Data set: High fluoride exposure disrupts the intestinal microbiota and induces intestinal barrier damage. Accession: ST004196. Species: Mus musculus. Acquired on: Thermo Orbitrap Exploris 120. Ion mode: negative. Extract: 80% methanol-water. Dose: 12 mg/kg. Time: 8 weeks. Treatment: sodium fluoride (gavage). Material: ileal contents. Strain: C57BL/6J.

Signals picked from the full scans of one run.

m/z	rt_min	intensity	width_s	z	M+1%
599.357	3.91	9.9e5	3	1	32
206.082	3.91	4.5e5	2	-	-
457.327	3.91	3.3e5	3	1	32
216.124	3.91	9.0e5	2	-	-
256.155	3.91	4.3e5	4	-	-
286.111	3.91	4.3e5	2	-	-
341.196	3.91	3.7e5	11	1	19
291.090	3.92	1.7e6	4	1	13
542.323	3.92	4.8e5	2	1	37
530.253	3.92	1.6e6	2	-	-
351.180	3.92	5.5e5	3	-	-
379.188	3.92	3.9e5	3	-	-
254.139	3.93	1.0e6	2	1	15
569.335	3.93	5.2e5	2	1	34
406.207	3.93	4.4e5	3	-	-
243.123	3.93	9.6e5	3	1	15
235.064	3.93	6.0e5	12	-	-
375.166	3.93	3.5e5	2	-	-
245.139	3.94	2.8e6	2	1	16
381.227	3.94	2.1e6	3	1	23
240.124	3.94	1.4e6	2	-	-
392.097	3.94	4.5e5	2	1	27
659.212	3.94	3.6e5	2	1	53
279.090	3.94	3.3e5	4	-	-
285.113	3.94	2.5e6	2	1	19
245.093	3.94	2.2e6	2	1	12
531.260	3.94	7.3e5	5	1	28
365.079	3.94	6.6e5	2	1	21
281.139	3.95	1.1e6	3	1	21
571.252	3.95	5.2e5	4	1	30
317.115	3.95	3.7e5	2	-	-
368.116	3.95	3.7e5	3	-	-
381.191	3.95	5.7e5	3	1	18
529.266	3.95	5.4e5	10	-	-
844.393	3.96	5.7e5	4	1	49
379.211	3.96	4.8e5	5	1	24
597.341	3.96	3.9e5	2	1	42
507.259	3.96	7.9e5	3	1	33
607.370	3.96	7.3e5	2	1	25
528.263	3.97	1.8e6	10	-	-
377.196	3.97	1.4e6	2	1	23
453.296	3.97	5.8e5	3	-	-
162.839	3.97	1.8e6	36	-	-
364.907	3.97	7.1e5	2	-	-
533.277	3.97	6.9e5	5	1	34
347.243	3.97	6.2e5	2	-	-
304.614	3.97	6.2e5	23	-	-
403.233	3.97	3.7e5	18	-	-
429.158	3.97	3.6e5	6	-	-
349.131	3.97	3.4e5	3	-	-
389.163	3.97	1.3e6	14	-	-
366.904	3.97	5.4e5	2	-	-
409.221	3.97	4.8e5	21	-	-
452.242	3.97	4.2e5	6	-	-
494.288	3.98	1.2e6	3	-	-
378.158	3.98	4.5e5	3	-	-
164.836	3.98	6.7e5	35	-	-
268.155	3.99	2.2e6	2	1	16
388.179	3.99	6.6e5	16	-	-
231.123	3.99	4.9e5	2	-	-
345.227	3.99	1.7e6	3	1	21
660.341	3.99	1.4e6	3	1	45
226.027	3.99	4.5e5	2	-	-
345.100	3.99	3.3e5	5	-	-
615.331	4.00	1.8e6	2	1	38
75.009	4.00	1.6e6	60	-	-
254.139	4.00	6.3e5	3	-	-
436.237	4.00	5.7e5	5	-	-
344.243	4.00	3.5e5	2	-	-
278.103	4.00	4.0e5	2	-	-
464.275	4.00	4.0e5	3	-	-
938.565	4.00	3.8e5	7	-	-
399.238	4.01	6.4e5	2	1	23
160.842	4.02	2.0e6	36	-	-
346.168	4.02	1.3e6	4	-	-
365.232	4.02	6.0e5	5	-	-
390.157	4.02	5.5e5	3	1	30
583.273	4.02	3.9e5	6	-	-
448.281	4.02	3.6e5	2	-	-
390.194	4.02	3.4e5	15	-	-
614.208	4.02	5.6e5	3	1	37
662.215	4.02	5.2e5	5	1	39
503.231	4.03	1.2e6	8	-	-
297.076	4.03	7.9e5	2	-	-
128.572	4.03	6.0e5	5	-	-
434.184	4.03	3.2e5	2	-	-
369.191	4.03	1.3e6	2	1	30
582.271	4.03	1.3e6	6	-	-
448.237	4.03	8.0e5	5	-	-
255.822	4.03	5.0e5	8	-	-
551.321	4.03	4.8e5	3	-	-
437.253	4.03	4.3e5	3	-	-
193.815	4.03	3.6e5	3	-	-
220.098	4.03	3.5e5	2	-	-
836.333	4.04	7.2e5	3	1	53
881.391	4.04	6.8e5	1	1	42
578.344	4.04	6.5e5	3	1	36
608.353	4.04	6.5e5	3	1	40
189.858	4.04	6.0e5	12	-	-
257.819	4.04	5.9e5	7	-	-
515.326	4.04	4.6e5	5	-	-
387.147	4.04	3.7e5	6	-	-
397.095	4.04	3.6e5	4	-	-
483.236	4.04	1.7e6	6	1	24
201.802	4.04	6.8e5	24	-	-
450.296	4.04	6.1e5	2	-	-
487.235	4.04	6.0e5	4	-	-
327.217	4.04	5.5e5	4	-	-
275.186	4.04	3.4e5	3	-	-
379.096	4.05	1.7e6	3	1	20
201.022	4.05	1.5e6	4	-	-
329.103	4.05	7.7e5	3	1	24
388.269	4.05	6.6e5	2	1	28
462.285	4.05	3.6e5	2	-	-
144.045	4.05	2.4e6	2	1	9
379.211	4.05	2.2e6	2	1	26
643.337	4.05	2.0e6	2	1	34
259.064	4.05	1.7e6	4	-	-
529.246	4.05	3.3e5	5	-	-
351.018	4.05	5.1e5	7	1	30
533.311	4.05	3.8e5	5	-	-
357.137	4.06	1.8e6	4	1	20
544.338	4.06	1.1e6	2	1	30
315.123	4.06	7.3e5	3	-	-
679.332	4.06	8.0e5	2	1	55
571.350	4.06	5.3e5	2	1	38
317.196	4.07	7.4e5	2	-	-
394.198	4.07	6.8e5	7	-	-
361.164	4.07	5.5e5	2	-	-
653.338	4.07	4.7e5	5	1	49
507.259	4.07	4.5e5	4	-	-
501.215	4.07	3.6e5	11	-	-
569.332	4.07	3.4e5	3	-	-
243.123	4.07	1.3e6	3	-	-
243.080	4.07	7.9e5	3	-	-
301.071	4.07	4.7e5	2	-	-
395.207	4.07	4.1e5	5	-	-
256.155	4.07	3.4e5	2	-	-
458.275	4.08	7.0e5	5	-	-
547.385	4.08	6.1e5	2	1	39
522.325	4.08	1.0e6	3	-	-
409.258	4.08	6.1e5	3	1	33
373.186	4.08	5.1e5	8	-	-
360.147	4.08	5.0e5	5	1	34
455.264	4.08	4.2e5	3	-	-
134.894	4.08	3.9e5	4	-	-
434.254	4.08	3.7e5	3	-	-
439.186	4.08	3.5e5	1	-	-
207.994	4.09	1.6e6	20	2	18
551.333	4.09	1.5e6	2	1	40
576.266	4.09	8.2e5	4	1	32
215.002	4.09	3.4e5	13	-	-
489.321	4.09	3.2e5	3	-	-
421.258	4.09	2.1e6	3	1	28
271.154	4.09	8.4e5	3	-	-
367.085	4.09	7.9e5	4	1	21
580.255	4.09	7.9e5	4	-	-
612.193	4.09	4.5e5	3	1	37
885.431	4.09	3.3e5	2	-	-
609.386	4.10	2.6e6	2	1	35
319.121	4.10	9.4e5	9	-	-
407.079	4.10	9.0e5	5	1	23
411.238	4.10	5.9e5	6	-	-
599.357	4.10	5.8e5	2	1	50
480.295	4.10	4.4e5	3	-	-
423.074	4.10	3.5e5	4	-	-
834.318	4.10	3.5e5	3	-	-
554.314	4.10	2.6e6	2	1	33
275.095	4.10	2.1e6	4	1	17
936.548	4.10	1.1e6	3	1	50
352.121	4.10	1.1e6	4	1	24
934.534	4.10	1.0e6	2	1	53
351.090	4.10	7.1e5	3	-	-
228.009	4.10	6.4e5	13	-	-
457.235	4.10	5.9e5	3	1	31
269.045	4.10	5.8e5	7	-	-
439.269	4.10	5.0e5	4	-	-
362.164	4.10	4.6e5	4	-	-
572.326	4.10	4.4e5	4	-	-
743.308	4.10	3.3e5	2	-	-
415.196	4.11	1.1e6	2	1	20
389.253	4.11	6.2e5	10	-	-
199.097	4.11	4.1e5	2	-	-
356.153	4.12	1.5e6	3	1	16
549.305	4.12	4.4e5	4	1	39
366.101	4.12	1.2e6	3	1	21
303.217	4.12	3.5e5	2	-	-
528.262	4.13	1.4e6	4	-	-
501.288	4.13	4.6e5	5	-	-
647.267	4.13	4.3e5	4	-	-
259.097	4.13	3.3e5	2	-	-
313.107	4.13	7.0e5	3	-	-
482.257	4.13	7.0e5	3	-	-
551.322	4.13	5.1e5	3	-	-
381.227	4.13	4.7e5	4	-	-
593.343	4.13	4.5e5	3	-	-
411.205	4.13	6.8e5	3	-	-
654.348	4.14	6.4e5	2	1	36
419.243	4.14	4.3e5	3	1	39
549.318	4.14	9.3e5	2	1	33
937.553	4.14	5.6e5	2	-	-
487.272	4.14	4.8e5	5	1	43
462.285	4.14	4.4e5	2	-	-
379.212	4.14	3.3e5	3	-	-
472.255	4.15	8.0e5	2	-	-
745.324	4.15	4.2e5	3	1	53
773.284	4.15	3.5e5	2	-	-
375.274	4.15	3.3e5	5	-	-
253.050	4.15	2.7e6	2	1	16
542.315	4.15	1.5e6	2	1	32
373.259	4.15	4.0e5	4	-	-
541.210	4.15	3.9e5	4	-	-
351.217	4.15	3.6e5	3	-	-
557.301	4.15	3.5e5	2	-	-
486.270	4.16	9.6e5	3	-	-
552.298	4.16	9.1e5	2	1	50
453.285	4.16	1.4e6	3	1	25
367.175	4.16	4.3e5	2	-	-
364.179	4.17	5.3e5	3	-	-
416.210	4.17	4.3e5	5	-	-
500.304	4.17	3.9e5	2	-	-
847.556	4.17	1.5e6	2	1	52
393.064	4.17	1.1e6	5	1	21
491.262	4.17	5.7e5	4	1	28
365.232	4.17	4.5e5	2	-	-
287.611	4.18	8.4e5	16	2	31
405.158	4.18	6.8e5	6	-	-
583.313	4.18	6.6e5	3	1	44
486.251	4.18	5.4e5	3	-	-
458.275	4.18	4.7e5	3	-	-
355.121	4.18	3.9e5	6	-	-
518.284	4.18	3.8e5	3	-	-
529.285	4.18	3.8e5	2	-	-
845.540	4.18	3.7e5	3	-	-
508.252	4.18	3.2e5	4	-	-
590.245	4.18	2.5e6	5	1	30
544.258	4.18	1.9e6	4	-	-
508.757	4.18	1.2e6	7	1	35
387.238	4.18	7.2e5	9	-	-
535.327	4.18	4.2e5	6	-	-
460.272	4.18	4.0e5	2	-	-
591.326	4.18	3.5e5	2	-	-
415.102	4.18	3.3e5	2	-	-
503.300	4.19	1.4e6	5	1	26
489.321	4.19	1.0e6	3	1	32
561.278	4.19	3.7e5	5	-	-
888.582	4.19	7.1e5	2	1	60
354.137	4.19	3.3e5	4	-	-
201.113	4.20	1.2e6	3	1	10
457.236	4.20	4.6e5	5	-	-
527.295	4.20	4.5e5	2	1	33
563.334	4.20	4.4e5	2	1	35
625.143	4.20	3.2e5	2	-	-
502.271	4.20	3.4e5	3	-	-
329.102	4.21	2.8e6	2	1	22
540.299	4.21	2.3e6	2	1	32
517.316	4.21	2.3e6	3	1	37
505.317	4.21	6.2e5	4	1	37
197.154	4.21	5.5e5	2	-	-
656.364	4.21	4.2e5	2	1	49
273.170	4.21	3.4e5	5	-	-
588.230	4.21	2.2e6	4	1	29
549.306	4.21	1.9e6	6	-	-
615.337	4.21	1.2e6	2	1	35
481.316	4.21	8.0e5	8	1	27
236.096	4.21	7.7e5	5	-	-
546.256	4.21	5.1e5	6	-	-
283.154	4.21	3.6e5	6	-	-
499.272	4.21	2.7e6	8	1	51
536.322	4.21	1.2e6	2	1	24
363.144	4.21	5.9e5	2	-	-
538.284	4.21	4.7e5	2	-	-
425.301	4.21	4.4e5	2	-	-
592.221	4.21	4.2e5	3	-	-
489.247	4.21	3.4e5	4	-	-
116.928	4.22	2.5e6	6	-	-
496.326	4.22	2.0e6	2	1	37
567.317	4.22	1.4e6	3	1	46
613.322	4.22	1.4e6	2	1	37
509.258	4.22	6.4e5	6	-	-
179.035	4.22	1.1e6	2	-	-
353.033	4.22	8.0e5	5	-	-
501.262	4.22	6.8e5	4	-	-
507.749	4.22	4.7e5	10	-	-
616.222	4.22	3.6e5	13	-	-
407.243	4.22	3.4e5	3	-	-
255.160	4.23	8.3e5	3	1	17
508.327	4.23	2.2e6	2	1	31
494.257	4.23	1.8e6	5	-	-
561.309	4.23	9.3e5	5	1	33
520.289	4.23	6.3e5	2	-	-
483.205	4.24	2.3e6	4	1	31
639.298	4.24	7.6e5	8	-	-
415.196	4.24	6.0e5	3	-	-
592.262	4.24	5.7e5	3	-	-
228.075	4.24	5.4e5	18	-	-
138.019	4.24	4.3e5	3	-	-
583.314	4.24	1.1e6	3	1	34
199.996	4.24	1.0e6	21	-	-
499.752	4.24	3.4e5	2	-	-
545.279	4.25	1.9e6	11	-	-
365.196	4.25	1.1e6	2	1	23
595.243	4.25	1.0e6	15	-	-
281.139	4.25	9.5e5	3	1	17
271.155	4.25	8.4e5	2	-	-
556.294	4.25	6.4e5	6	-	-
495.260	4.25	5.9e5	5	-	-
286.165	4.25	5.7e5	3	-	-
534.309	4.25	8.5e5	4	1	26
550.309	4.25	6.0e5	7	-	-
234.113	4.26	5.2e5	2	-	-
418.226	4.26	9.1e5	5	1	27
402.195	4.26	6.9e5	3	1	27
213.113	4.26	6.4e5	2	-	-
452.300	4.26	6.4e5	2	1	14
365.232	4.26	4.4e5	3	-	-
483.240	4.26	4.0e5	3	-	-
939.569	4.26	3.9e5	3	-	-
199.805	4.27	2.6e6	27	-	-
491.264	4.27	1.5e6	3	1	28
257.175	4.27	4.6e5	3	-	-
537.270	4.27	4.0e5	3	-	-
513.251	4.27	2.3e6	4	-	-
614.208	4.27	1.2e6	5	1	42
494.311	4.27	1.1e6	3	1	32
582.271	4.27	1.1e6	4	1	28
578.344	4.27	6.0e5	4	-	-
608.354	4.27	5.7e5	2	1	46
128.572	4.27	4.6e5	4	-	-
298.617	4.27	4.3e5	8	-	-
400.216	4.27	3.3e5	4	-	-
507.258	4.27	3.2e5	2	-	-
87.009	4.28	1.6e6	81	-	-
413.163	4.28	8.2e5	6	-	-
938.564	4.28	7.0e5	3	-	-
303.126	4.28	6.3e5	5	-	-
401.253	4.28	4.1e5	4	-	-
523.284	4.28	3.6e5	2	-	-
615.338	4.28	1.5e6	3	1	31
529.268	4.28	1.5e6	2	2	72
410.192	4.28	1.1e6	8	-	-
564.225	4.28	1.0e6	3	1	45
527.295	4.28	6.2e5	2	1	37
929.608	4.28	4.9e5	2	1	56
596.239	4.28	4.4e5	14	-	-
627.139	4.28	3.8e5	3	-	-
533.311	4.29	2.2e6	2	-	-
153.868	4.29	8.4e5	13	-	-
363.216	4.29	6.0e5	3	-	-
465.248	4.29	5.3e5	8	-	-
662.214	4.29	4.2e5	4	-	-
936.548	4.29	4.2e5	4	1	61
950.528	4.29	3.8e5	5	1	77
625.142	4.29	3.7e5	2	-	-
922.570	4.29	1.0e6	2	1	52
872.587	4.29	7.0e5	2	1	70
541.247	4.29	5.5e5	4	1	39
581.297	4.29	4.4e5	2	-	-
476.231	4.29	3.9e5	3	-	-
500.759	4.30	1.3e6	3	2	72
506.311	4.30	9.6e5	2	1	42
231.931	4.30	5.6e5	23	-	-
815.566	4.30	3.7e5	1	-	-
443.256	4.30	1.3e6	2	1	27
511.327	4.30	8.7e5	3	1	28
508.291	4.30	5.4e5	2	-	-
475.267	4.30	3.2e5	3	-	-
564.364	4.31	9.8e5	2	1	33
559.294	4.31	7.6e5	7	1	42
557.299	4.31	6.6e5	2	1	46
503.336	4.31	6.3e5	4	1	43
622.369	4.31	3.5e5	2	-	-
539.322	4.32	1.8e6	3	1	31
977.575	4.32	1.1e6	2	1	66
452.300	4.32	1.1e6	2	1	35
155.865	4.32	6.2e5	12	-	-
557.781	4.32	4.3e5	2	-	-
564.788	4.32	3.6e5	2	-	-
551.333	4.32	1.9e6	2	1	36
503.301	4.32	1.6e6	4	1	41
528.264	4.32	1.1e6	3	2	65
562.211	4.33	1.1e6	3	1	49
489.240	4.33	9.1e5	2	-	-
389.163	4.33	8.6e5	8	1	25
498.263	4.33	6.8e5	3	-	-
430.226	4.33	5.9e5	3	-	-
571.314	4.33	5.5e5	2	1	37
525.279	4.33	4.7e5	3	1	34
500.294	4.33	3.3e5	4	-	-
554.315	4.33	2.6e6	3	1	35
650.299	4.33	1.6e6	5	1	50
329.105	4.33	4.1e5	4	-	-
920.554	4.33	4.0e5	2	1	53
565.336	4.33	3.6e5	2	-	-
519.332	4.34	2.2e6	3	1	32
499.752	4.34	1.4e6	2	2	58
565.301	4.34	6.6e5	2	1	47
640.369	4.34	1.8e6	3	1	35
419.243	4.34	5.3e5	3	-	-
225.113	4.34	5.0e5	2	-	-
